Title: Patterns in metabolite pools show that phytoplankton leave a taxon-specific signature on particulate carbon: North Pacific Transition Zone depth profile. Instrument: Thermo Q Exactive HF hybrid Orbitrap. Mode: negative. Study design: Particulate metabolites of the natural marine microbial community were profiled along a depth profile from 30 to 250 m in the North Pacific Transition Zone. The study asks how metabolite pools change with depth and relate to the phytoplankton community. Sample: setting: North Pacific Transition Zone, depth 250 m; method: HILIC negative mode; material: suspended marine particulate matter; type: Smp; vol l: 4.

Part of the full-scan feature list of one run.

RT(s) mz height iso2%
481 205.832 1.0e5 -
482 91.039 1.4e5 -
483 100.039 1.3e5 -
484 82.040 3.8e5 -
484 123.055 2.2e5 -
484 127.896 1.5e5 -
484 80.011 1.5e5 -
484 562.875 1.3e5 -
484 437.803 1.2e5 -
484 88.003 1.2e5 -
484 238.109 1.1e5 -
485 169.849 9.5e4 -
486 138.019 1.1e5 -
486 96.976 1.1e5 -
486 61.003 3.4e5 -
487 196.867 2.3e5 -
489 61.005 1.7e5 -
490 126.997 3.7e5 -
490 80.916 1.2e5 -
491 61.027 3.4e5 -
491 61.011 1.7e5 -
491 136.051 1.3e5 -
491 158.008 1.3e5 -
491 72.992 1.2e5 -
492 125.899 3.1e5 -
492 129.055 1.6e5 -
492 81.045 1.0e5 -
493 88.003 9.8e4 -
494 61.009 1.7e5 -
494 205.832 1.2e5 -
494 103.998 1.1e5 -
494 150.067 9.3e4 -
495 123.055 1.5e5 -
495 157.015 1.5e5 -
495 80.011 1.1e5 -
495 107.035 4.2e5 -
495 145.051 1.9e5 -
495 86.024 1.7e5 -
495 92.024 1.6e5 -
496 256.086 3.1e5 -
